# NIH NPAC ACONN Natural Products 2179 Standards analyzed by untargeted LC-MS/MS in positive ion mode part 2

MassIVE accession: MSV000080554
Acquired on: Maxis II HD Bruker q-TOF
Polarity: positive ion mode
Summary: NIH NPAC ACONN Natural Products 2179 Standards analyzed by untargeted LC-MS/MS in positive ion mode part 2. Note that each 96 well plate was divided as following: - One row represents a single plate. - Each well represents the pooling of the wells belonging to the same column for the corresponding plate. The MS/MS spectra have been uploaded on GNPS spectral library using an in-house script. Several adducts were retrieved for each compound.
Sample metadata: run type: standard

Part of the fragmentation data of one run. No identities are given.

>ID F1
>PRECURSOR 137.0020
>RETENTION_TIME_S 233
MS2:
#1 77.9886  16
#2 86.0033  40
#3 86.9924  77
#4 87.9864  10
#5 95.0085  100
#6 95.9823  20
#7 95.9982  99
#8 97.0021  16
#9 99.0054  19
#10 104.0140  76
#11 107.9742  10
#12 109.9897  13
#13 116.0067  18
#14 125.0132  12

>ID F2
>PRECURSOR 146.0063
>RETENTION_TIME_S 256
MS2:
#1 87.9998  17
#2 90.9418  18
#3 91.0548  22
#4 91.9485  21
#5 95.0092  100
#6 104.0161  21
#7 105.0410  8
#8 106.9281  17
#9 106.9779  27
#10 120.9674  26
#11 124.9865  18
#12 135.9346  22
#13 136.8999  15
#14 138.9706  21

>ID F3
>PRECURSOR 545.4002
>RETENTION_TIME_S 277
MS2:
#1 85.0884  1
#2 93.0693  1
#3 95.0865  1
#4 110.1028  1
#5 121.1061  1
#6 145.0196  1
#7 149.1318  2
#8 163.1451  1
#9 174.1306  1
#10 191.1838  1
#11 336.2926  1
#12 365.7574  1
#13 528.4808  1
#14 545.4048  100

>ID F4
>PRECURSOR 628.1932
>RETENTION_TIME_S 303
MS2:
#1 73.0461  19
#2 91.0573  28
#3 167.0556  22
#4 223.0642  54
#5 225.0437  99
#6 226.0441  18
#7 285.0101  53
#8 299.0623  100
#9 355.0704  92
#10 356.0726  37
#11 359.0302  23
#12 371.1012  66
#13 372.1040  19
#14 429.0907  18

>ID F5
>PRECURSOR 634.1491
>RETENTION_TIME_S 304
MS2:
#1 73.0289  1
#2 121.0640  1
#3 184.8843  2
#4 185.9673  1
#5 217.0441  1
#6 269.0760  1
#7 288.0092  1
#8 303.0534  1
#9 416.7642  1
#10 444.4195  2
#11 488.0234  1
#12 493.0706  1
#13 519.4507  1
#14 634.1553  100

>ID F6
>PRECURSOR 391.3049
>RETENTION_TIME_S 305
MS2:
#1 75.0248  1
#2 77.0047  1
#3 79.0208  15
#4 97.0275  2
#5 97.9902  2
#6 99.0629  2
#7 103.0537  1
#8 131.0882  1
#9 149.0258  1
#10 168.0117  2
#11 239.2766  1
#12 251.7765  1
#13 389.7854  1
#14 391.3076  100

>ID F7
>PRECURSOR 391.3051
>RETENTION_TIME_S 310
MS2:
#1 71.0292  1
#2 79.0204  12
#3 95.0118  2
#4 97.0307  1
#5 101.0451  1
#6 103.0559  3
#7 117.0723  1
#8 149.0225  3
#9 162.0162  1
#10 166.9395  1
#11 186.1553  1
#12 320.1714  1
#13 365.0106  2
#14 391.3074  100

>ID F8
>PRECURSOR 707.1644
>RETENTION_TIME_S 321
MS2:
#1 225.0561  1
#2 226.0461  1
#3 227.0423  1
#4 283.0350  1
#5 287.0178  1
#6 299.0528  1
#7 301.0627  1
#8 302.0652  1
#9 355.0739  1
#10 357.0660  1
#11 361.0230  2
#12 371.1570  1
#13 451.2928  1
#14 707.1727  100

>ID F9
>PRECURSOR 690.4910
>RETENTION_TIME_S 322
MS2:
#1 131.0856  3
#2 187.0743  1
#3 213.0944  1
#4 280.3009  5
#5 282.3163  23
#6 283.3177  5
#7 298.3121  23
#8 299.3144  5
#9 322.3118  9
#10 544.4346  3
#11 560.4431  1
#12 588.4410  4
#13 646.5274  2
#14 690.4991  100

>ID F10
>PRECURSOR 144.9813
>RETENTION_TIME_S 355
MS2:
#1 90.9385  18
#2 100.9468  6
#3 103.9547  10
#4 121.9653  100
#5 123.9623  8
#6 131.9633  18
#7 144.9830  12

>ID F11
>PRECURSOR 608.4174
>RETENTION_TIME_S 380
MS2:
#1 80.9499  2
#2 162.9769  2
#3 162.9995  2
#4 272.8843  2
#5 338.9658  2
#6 435.1390  2
#7 439.1373  2
#8 535.6609  2
#9 562.2305  2
#10 581.9476  2
#11 595.1573  2
#12 598.1221  2
#13 604.7800  2
#14 608.4252  100

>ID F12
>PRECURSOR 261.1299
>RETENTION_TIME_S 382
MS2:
#1 74.9372  5
#2 92.9501  8
#3 102.9771  7
#4 134.9576  5
#5 150.9218  5
#6 155.0839  7
#7 161.0919  10
#8 164.1029  6
#9 170.9958  9
#10 184.9417  5
#11 194.0192  17
#12 201.0125  7
#13 227.0522  7
#14 261.1322  100

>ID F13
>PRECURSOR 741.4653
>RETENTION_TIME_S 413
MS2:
#1 307.1112  9
#2 327.0797  15
#3 383.1422  37
#4 384.1483  9
#5 439.2053  60
#6 440.2144  14
#7 495.2686  87
#8 496.2776  23
#9 551.3292  41
#10 552.3305  15
#11 607.3962  62
#12 608.3990  20
#13 663.4592  100
#14 664.4624  36

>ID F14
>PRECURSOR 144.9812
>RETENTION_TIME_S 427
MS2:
#1 80.9406  5
#2 98.9508  3
#3 120.9974  9
#4 121.9668  100
#5 123.9630  4
#6 131.9639  27
#7 132.0437  10

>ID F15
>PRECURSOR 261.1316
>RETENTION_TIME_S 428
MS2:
#1 109.0496  4
#2 117.0666  4
#3 117.9616  3
#4 118.0715  4
#5 131.0882  3
#6 136.0687  4
#7 152.9840  3
#8 164.1049  6
#9 170.9982  12
#10 189.0985  7
#11 190.9882  4
#12 196.9153  4
#13 204.0937  4
#14 261.1311  100

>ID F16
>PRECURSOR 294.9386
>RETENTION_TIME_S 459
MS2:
#1 74.0413  12
#2 90.9776  89
#3 137.1323  7
#4 158.9650  100
#5 177.0626  5
#6 215.0008  9
#7 226.9352  11

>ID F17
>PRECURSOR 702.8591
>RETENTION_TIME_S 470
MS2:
#1 90.9758  51
#2 158.9654  61
#3 169.0505  4
#4 173.0232  4
#5 177.1109  6
#6 226.9521  100
#7 227.1990  9
#8 227.9524  9
#9 294.9379  12
#10 352.2065  4
#11 362.9288  21
#12 430.9161  14
#13 656.8644  4
#14 694.8539  5

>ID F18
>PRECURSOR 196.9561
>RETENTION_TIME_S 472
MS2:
#1 74.9250  15
#2 79.0164  12
#3 86.9419  20
#4 111.9810  15
#5 117.9342  11
#6 134.9568  100
#7 136.9525  11
#8 141.9214  21
#9 141.9481  17
#10 150.9540  45
#11 152.9686  48
#12 155.9430  11
#13 155.9791  28
#14 156.9411  24

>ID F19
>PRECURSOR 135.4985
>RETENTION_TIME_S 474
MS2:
#1 72.9360  69
#2 74.9511  17
#3 76.9988  13
#4 77.9880  26
#5 86.0038  26
#6 86.9912  64
#7 87.9060  14
#8 90.9468  19
#9 95.0086  100
#10 95.9989  71
#11 104.0143  92
#12 108.0131  12
#13 108.9561  21
#14 133.9212  16

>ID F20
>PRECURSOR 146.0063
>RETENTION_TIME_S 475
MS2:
#1 70.9559  21
#2 72.9361  42
#3 86.0017  42
#4 86.9922  66
#5 88.9681  16
#6 90.9474  89
#7 95.0086  100
#8 95.9994  54
#9 104.0131  74
#10 108.9592  36
#11 116.9089  22
#12 118.9089  17
#13 134.9203  78
#14 136.9163  17

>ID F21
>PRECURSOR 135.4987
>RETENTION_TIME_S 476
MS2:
#1 72.9368  41
#2 76.9963  34
#3 77.9503  9
#4 77.9876  28
#5 86.0038  48
#6 86.9931  74
#7 87.9071  11
#8 87.9957  9
#9 90.9454  9
#10 95.0091  76
#11 95.9990  100
#12 100.9413  20
#13 104.0127  17
#14 108.9575  17

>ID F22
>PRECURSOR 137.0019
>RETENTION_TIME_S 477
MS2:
#1 76.9978  6
#2 77.9867  25
#3 86.0031  17
#4 86.9924  78
#5 87.1007  4
#6 87.9956  5
#7 88.9890  3
#8 95.0092  100
#9 95.9984  63
#10 104.0130  34
#11 108.0083  5
#12 116.0061  22
#13 120.9605  3
#14 125.0109  6

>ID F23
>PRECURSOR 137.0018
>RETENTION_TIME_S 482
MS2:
#1 76.9936  6
#2 77.9871  38
#3 86.0032  27
#4 86.9923  87
#5 87.9284  5
#6 95.0088  100
#7 95.9986  87
#8 97.0030  8
#9 102.9506  5
#10 104.0145  53
#11 108.0105  5
#12 116.0052  22
#13 116.9949  4
#14 125.0102  11

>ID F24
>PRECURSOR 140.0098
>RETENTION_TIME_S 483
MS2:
#1 78.9979  27
#2 80.9911  18
#3 88.9892  15
#4 97.0067  62
#5 99.0042  100
#6 106.9545  19
#7 106.9892  14
#8 110.0082  35
#9 110.9839  19
#10 117.0159  31
#11 118.0088  14
#12 119.0140  20
#13 124.9624  53
#14 125.0027  26

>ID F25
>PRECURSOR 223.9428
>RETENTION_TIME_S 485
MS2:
#1 72.9354  19
#2 79.0203  65
#3 90.9472  35
#4 118.9250  35
#5 125.9687  22
#6 133.9733  20
#7 134.9567  100
#8 135.9643  23
#9 136.9359  23
#10 152.9662  81
#11 153.9619  62
#12 154.9923  24
#13 155.0220  44
#14 196.9574  18

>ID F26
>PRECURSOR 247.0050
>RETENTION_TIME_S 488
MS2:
#1 99.0011  9
#2 108.9151  10
#3 125.0004  23
#4 140.9950  13
#5 143.0117  67
#6 143.9836  25
#7 153.8942  20
#8 159.0073  100
#9 168.9179  25
#10 168.9917  39
#11 171.9026  37
#12 186.9068  10
#13 186.9291  54
#14 187.0018  88

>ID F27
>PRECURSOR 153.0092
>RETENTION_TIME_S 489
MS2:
#1 72.9346  26
#2 78.9974  51
#3 79.0205  19
#4 87.9053  18
#5 88.9924  25
#6 90.9475  56
#7 97.0071  100
#8 101.0131  42
#9 109.0111  30
#10 110.0189  21
#11 123.0072  27
#12 140.9801  37
#13 141.0147  31
#14 150.9542  18

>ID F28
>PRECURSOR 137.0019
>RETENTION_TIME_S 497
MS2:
#1 77.9869  42
#2 85.9565  9
#3 86.0045  27
#4 86.9927  81
#5 94.8575  9
#6 95.0092  100
#7 95.9981  89
#8 97.0054  12
#9 102.9692  9
#10 104.0175  63
#11 107.0000  13
#12 109.9896  11
#13 116.0061  11
#14 125.0114  12

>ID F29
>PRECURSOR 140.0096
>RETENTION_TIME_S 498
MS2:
#1 76.9606  12
#2 78.9970  51
#3 88.0006  12
#4 88.9930  19
#5 97.0070  100
#6 99.0031  52
#7 106.9982  12
#8 110.0081  43
#9 111.9933  19
#10 119.9926  18
#11 122.9856  17
#12 124.9631  23
#13 124.9849  14
#14 127.9508  11

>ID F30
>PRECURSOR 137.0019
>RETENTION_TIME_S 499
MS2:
#1 77.9874  35
#2 79.0226  8
#3 86.0036  31
#4 86.9930  70
#5 87.9961  15
#6 94.8836  8
#7 95.0091  84
#8 95.9992  96
#9 97.0026  23
#10 102.9544  11
#11 104.0144  100
#12 107.9901  6
#13 116.0064  27
#14 125.0085  15
